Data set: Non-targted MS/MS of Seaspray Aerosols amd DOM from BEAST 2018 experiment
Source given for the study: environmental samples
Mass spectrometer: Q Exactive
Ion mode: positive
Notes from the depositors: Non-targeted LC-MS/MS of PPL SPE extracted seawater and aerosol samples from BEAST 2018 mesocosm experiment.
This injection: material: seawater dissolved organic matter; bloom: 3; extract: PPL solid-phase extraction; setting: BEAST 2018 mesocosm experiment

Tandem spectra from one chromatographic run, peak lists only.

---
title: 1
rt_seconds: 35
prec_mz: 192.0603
mz: [100.0237,105.0026,110.0079,118.0341,128.0184,146.0288,151.0343]
relInt: [129,63,68,51,999,235,83]

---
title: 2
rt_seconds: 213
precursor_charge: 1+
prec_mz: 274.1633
mz: [86.0960,99.0436,100.0753,116.0701,179.0698,193.0848,196.0960,211.0954,228.1205,230.1527,239.0901,239.1266,242.1002,257.0996]
relInt: [907,441,420,845,544,609,418,431,514,585,546,620,896,999]

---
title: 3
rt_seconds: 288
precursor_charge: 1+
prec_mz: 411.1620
mz: [84.0804,201.0908,214.1420,231.1696,241.0854,287.1269,301.1422,329.1378,333.1334,347.1473,367.2935,375.1408,393.1574,411.1628]
relInt: [277,250,269,280,250,236,259,273,284,339,344,279,363,999]

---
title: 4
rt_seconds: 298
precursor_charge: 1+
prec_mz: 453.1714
mz: [89.0593,114.0908,131.1168,151.1107,161.0952,199.1794,267.0815,343.1526,371.1466,389.1568,417.1510,421.1458,435.1689,453.1684]
relInt: [88,189,211,96,90,184,122,100,121,87,117,179,142,999]

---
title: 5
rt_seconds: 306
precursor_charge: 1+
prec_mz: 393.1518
mz: [86.0959,120.0803,180.1006,181.1032,185.1636,186.1671,269.1154,283.1312,301.1422,311.1268,315.1219,329.1367,375.1396,393.1509]
relInt: [362,294,328,326,311,269,185,172,205,177,179,323,301,999]

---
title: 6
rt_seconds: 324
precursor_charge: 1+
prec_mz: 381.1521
mz: [102.0544,117.0538,135.0794,216.0642,248.0905,257.1162,271.1316,303.1211,317.1371,335.1475,345.1355,345.1655,363.1408,381.1490]
relInt: [343,354,333,427,464,340,312,309,462,380,323,330,511,999]

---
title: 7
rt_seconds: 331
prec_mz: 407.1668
mz: [86.0960,95.0488,119.0845,157.1328,159.0800,283.1316,315.1591,343.1523,347.1463,361.1631,389.1641,389.2020,389.2773,407.1660]
relInt: [89,61,60,78,55,57,53,89,55,58,97,109,87,999]

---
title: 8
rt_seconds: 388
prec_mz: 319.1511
mz: [93.0692,107.0848,119.0848,157.1002,171.1161,175.1097,213.1260,227.1413,255.1371,259.1312,273.1483,301.1414,301.1777,319.1498]
relInt: [48,56,50,60,48,46,60,45,54,49,56,119,63,999]

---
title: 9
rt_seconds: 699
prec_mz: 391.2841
mz: [149.0224,167.0328]
relInt: [999,102]

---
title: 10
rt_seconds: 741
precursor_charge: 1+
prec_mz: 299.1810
mz: [82.9105,128.0961,134.9697,162.9971,176.1725,184.8888,194.1809,223.7461,253.1757,255.1310,299.1813]
relInt: [9,8,10,45,10,17,11,10,102,21,999]

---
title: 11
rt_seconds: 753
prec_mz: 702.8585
mz: [90.9761,158.9632,226.9502,294.9370,362.9246,430.9115]
relInt: [408,470,999,58,198,48]

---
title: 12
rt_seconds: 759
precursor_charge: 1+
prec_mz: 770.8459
mz: [90.9761,158.9630,226.9500,294.9373,362.9241,430.9106]
relInt: [356,475,999,51,218,106]

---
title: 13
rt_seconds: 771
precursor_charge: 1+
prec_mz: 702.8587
mz: [90.9761,158.9631,226.9501,294.9366,362.9237,430.9087]
relInt: [362,476,999,52,165,45]

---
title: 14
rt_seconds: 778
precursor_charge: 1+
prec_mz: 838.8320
mz: [90.9761,158.9630,226.9500,294.9368,362.9241,430.9112]
relInt: [257,460,999,50,240,219]

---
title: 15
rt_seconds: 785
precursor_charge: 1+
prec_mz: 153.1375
mz: [79.9960,88.0037,89.0013,98.0065,100.0136,101.0104,112.0171,117.9586,118.9667,135.9691,140.9744,153.1375]
relInt: [15,16,234,98,24,53,146,69,13,38,25,999]
